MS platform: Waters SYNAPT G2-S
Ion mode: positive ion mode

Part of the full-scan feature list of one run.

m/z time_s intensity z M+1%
848.541 603 9.7e3 - -
799.514 603 7.3e3 - -
838.543 603 3.0e3 - -
791.516 603 2.8e3 - -
832.036 603 2.7e3 2 129
691.442 603 2.6e3 - -
780.104 603 2.1e3 - -
781.050 607 1.0e4 - -
761.484 607 4.0e3 - -
772.509 607 2.6e3 - -
751.685 607 2.0e3 - -
806.525 610 4.0e3 - -
727.470 610 3.6e3 - -
786.314 610 3.6e3 - -
837.552 610 2.9e3 - -
796.105 610 2.7e3 - -
789.004 610 2.5e3 - -
780.549 615 8.1e5 1 43
796.523 615 1.6e5 1 43
721.475 615 2.1e4 1 28
703.573 615 9.3e3 1 40
824.550 615 7.0e3 - -
725.554 615 5.8e3 - -
737.454 615 5.0e3 - -
740.470 619 6.4e3 - -
744.463 619 3.8e3 - -
786.905 619 2.1e3 - -
760.478 624 5.3e3 - -
800.514 624 4.4e3 - -
707.455 624 4.2e3 - -
732.464 624 4.1e3 - -
790.512 624 4.1e3 - -
719.461 624 3.8e3 - -
755.475 624 3.8e3 - -
782.297 624 3.7e3 - -
786.506 624 3.5e3 - -
822.513 624 3.5e3 - -
794.495 624 3.3e3 - -
733.286 624 3.2e3 - -
788.009 624 3.1e3 - -
790.106 624 3.0e3 - -
764.482 624 2.8e3 - -
790.300 624 2.8e3 - -
830.524 624 2.6e3 - -
763.299 624 2.5e3 - -
752.080 624 2.4e3 - -
828.337 624 2.3e3 - -
747.655 624 2.3e3 - -
703.949 624 2.2e3 - -
792.320 624 2.2e3 - -
731.473 627 4.3e3 - -
718.452 627 3.5e3 - -
747.468 627 3.4e3 - -
729.475 627 3.2e3 - -
753.495 627 3.0e3 - -
680.419 627 2.8e3 - -
744.975 627 2.6e3 - -
310.310 632 1.5e5 - -
687.530 632 2.2e4 - -
738.456 632 6.3e3 - -
735.462 632 6.0e3 1 58
848.550 632 6.0e3 - -
811.507 632 5.9e3 - -
780.507 632 5.3e3 - -
840.532 632 4.7e3 - -
761.498 632 4.1e3 - -
756.472 632 4.0e3 - -
713.860 632 3.5e3 - -
734.272 632 3.4e3 - -
717.450 632 3.3e3 - -
763.685 632 3.3e3 - -
826.542 632 3.1e3 - -
768.476 632 3.0e3 - -
714.446 632 2.6e3 - -
721.448 632 2.6e3 - -
830.929 632 2.6e3 - -
725.663 632 2.5e3 - -
816.527 632 2.4e3 - -
823.307 632 2.3e3 - -
745.476 636 4.3e3 - -
818.517 636 4.1e3 - -
724.469 636 4.1e3 - -
697.437 636 3.9e3 - -
752.476 636 3.8e3 - -
771.493 636 3.6e3 - -
679.430 636 3.5e3 - -
797.495 636 3.2e3 - -
776.487 636 3.1e3 - -
822.024 636 3.1e3 - -
774.486 636 2.9e3 2 74
718.047 636 2.7e3 - -
811.704 636 2.6e3 - -
794.604 636 2.6e3 - -
839.043 636 2.5e3 2 135
763.888 636 2.5e3 - -
749.278 636 2.4e3 - -
819.324 636 2.4e3 - -
748.085 636 2.2e3 - -
792.707 636 2.2e3 - -
761.473 636 2.2e3 - -
716.661 636 2.2e3 - -
811.110 636 2.1e3 - -
816.319 636 2.1e3 - -
769.492 640 4.7e3 - -
762.498 640 4.4e3 - -
826.514 640 4.0e3 - -
824.528 640 3.6e3 - -
777.489 640 3.3e3 - -
779.287 640 3.0e3 - -
784.103 640 2.9e3 - -
788.293 640 2.8e3 - -
844.041 640 2.7e3 - -
780.317 640 2.6e3 - -
719.449 640 2.6e3 - -
806.329 640 2.6e3 - -
834.598 644 2.9e4 1 53
751.485 644 4.3e3 - -
793.507 644 3.8e3 - -
691.433 644 3.6e3 - -
842.547 644 3.5e3 - -
704.452 644 3.5e3 - -
806.517 644 3.3e3 - -
678.434 644 3.2e3 - -
712.459 644 3.2e3 - -
745.880 644 3.0e3 - -
741.455 644 2.9e3 - -
773.513 644 2.4e3 - -
803.518 648 3.6e3 - -
846.549 648 3.1e3 - -
779.482 648 2.9e3 - -
768.587 648 2.7e3 - -
715.953 648 2.5e3 - -
747.489 653 3.4e3 1 64
736.479 656 3.5e3 - -
768.506 656 2.8e3 - -
746.464 656 2.5e3 - -
788.012 656 2.3e3 2 119
761.484 661 4.1e3 - -
822.522 661 3.8e3 - -
752.487 661 3.8e3 - -
799.517 661 3.8e3 - -
740.475 661 3.7e3 - -
760.487 661 3.7e3 - -
835.542 661 3.7e3 1 65
723.652 661 3.5e3 - -
690.444 661 3.4e3 - -
682.429 661 3.2e3 - -
694.434 661 3.2e3 - -
714.956 661 3.2e3 - -
719.660 661 2.9e3 - -
727.477 661 2.9e3 - -
708.946 661 2.9e3 - -
811.527 661 2.8e3 - -
741.265 661 2.7e3 - -
789.005 661 2.6e3 2 120
659.418 661 2.5e3 - -
653.408 661 2.5e3 - -
815.509 661 2.4e3 - -
804.008 661 2.3e3 - -
787.103 661 2.1e3 - -
722.664 661 2.1e3 - -
693.446 665 4.3e3 - -
726.455 665 3.8e3 - -
732.478 665 3.7e3 - -
701.441 665 3.5e3 1 71
697.431 665 3.3e3 - -
676.430 665 2.8e3 - -
781.487 665 2.7e3 2 59
740.489 665 2.3e3 - -
779.505 665 2.1e3 - -
793.004 665 2.0e3 - -
828.528 668 4.1e3 - -
825.531 668 3.2e3 - -
706.448 668 3.1e3 - -
734.275 668 2.4e3 - -
731.076 668 2.3e3 - -
719.471 668 2.3e3 - -
312.326 673 6.0e5 - -
714.459 673 4.0e3 1 46
722.462 673 3.5e3 - -
696.442 673 2.3e3 - -
673.431 673 2.1e3 - -
687.436 677 2.7e3 - -
684.434 677 2.7e3 - -
801.519 677 2.6e3 - -
774.488 677 2.5e3 - -
762.484 677 2.4e3 - -
639.495 682 3.7e3 - -
747.469 682 2.5e3 - -
703.458 682 2.4e3 - -
713.466 682 2.4e3 - -
748.483 682 2.4e3 - -
772.096 682 2.3e3 - -
753.492 682 2.3e3 - -
830.533 682 2.2e3 - -
741.481 682 2.2e3 - -
742.879 682 2.0e3 - -
737.473 685 2.4e3 - -
759.490 690 2.9e3 - -
737.276 690 2.6e3 - -
761.493 690 2.3e3 - -
704.857 690 2.2e3 - -
766.501 690 2.1e3 - -
831.528 690 2.1e3 - -
655.469 694 4.6e3 - -
794.564 694 2.2e3 - -
836.613 697 4.1e3 - -
773.587 697 3.0e3 - -
822.545 697 2.6e3 - -
685.433 702 1.1e5 1 44
701.407 702 4.1e4 1 43
708.509 706 1.2e5 1 45
663.451 706 1.1e5 1 41
607.389 706 2.2e4 1 41
495.265 706 2.1e4 - -
551.327 706 1.4e4 - -
804.549 706 2.6e3 - -
763.507 706 2.3e3 - -
831.573 710 2.7e3 - -
779.488 710 2.0e3 - -
735.469 714 2.4e3 - -
810.599 719 4.4e4 1 47
832.581 719 2.7e4 1 52
848.556 719 1.6e4 1 49
772.583 719 4.0e3 - -
735.484 719 3.7e3 - -
773.507 722 2.7e3 - -
829.562 739 2.2e3 - -
689.546 754 2.1e4 1 48
780.551 754 1.6e4 1 50
705.519 754 1.4e4 - -
712.622 754 1.0e4 - -
802.534 754 9.3e3 1 51
818.509 754 5.4e3 1 54
800.528 754 2.2e3 - -
124.087 791 8.5e3 - -
103.956 796 1.8e4 - -
144.982 796 8.8e3 - -
105.954 796 7.2e3 - -
146.981 796 4.4e3 - -
359.239 800 4.0e3 - -
808.580 805 6.9e5 1 44
782.566 805 5.5e5 1 43
804.549 805 5.2e5 1 44
786.598 805 3.3e5 1 45
828.549 805 2.8e5 1 48
806.566 805 2.6e5 1 41
830.563 805 2.4e5 1 42
824.554 805 2.1e5 1 46
844.523 805 1.2e5 1 47
760.582 805 1.2e5 1 45
821.526 805 1.0e5 1 38
798.538 805 7.7e4 1 43
834.595 805 4.8e4 1 43
756.551 805 3.5e4 1 44
812.612 805 3.3e4 1 43
778.533 805 2.9e4 - -
780.549 805 1.6e4 1 47
749.506 805 1.5e4 - -
794.506 805 1.3e4 - -
766.536 805 1.3e4 - -
769.475 805 1.3e4 1 23
795.572 805 1.0e4 - -
802.533 805 1.0e4 1 76
744.553 805 9.3e3 - -
794.564 805 8.4e3 - -
818.508 805 6.1e3 - -
763.591 805 5.4e3 - -
790.570 805 5.0e3 - -
771.568 805 3.9e3 - -
810.083 805 3.9e3 - -
809.512 805 3.3e3 - -
740.470 805 3.2e3 - -
772.577 805 3.2e3 - -
758.565 808 2.0e4 1 46
703.572 808 1.6e4 1 48
184.073 808 1.2e4 - -
734.567 808 1.0e4 1 41
811.667 808 8.6e3 1 55
790.535 808 6.5e3 - -
768.553 808 6.1e3 - -
803.562 808 3.4e3 - -
603.532 808 3.3e3 - -
122.964 812 1.6e4 - -
230.890 812 6.6e3 - -
335.167 812 5.8e3 - -
137.964 812 4.9e3 - -
182.962 812 4.0e3 - -
113.964 817 7.2e4 1 5
111.968 817 3.9e3 - -
241.884 821 3.8e3 - -
213.889 821 2.6e3 - -
131.930 825 7.3e3 - -
133.928 825 3.4e3 - -
137.988 837 2.6e4 1 7
275.888 841 2.7e3 - -
258.886 841 2.2e3 - -
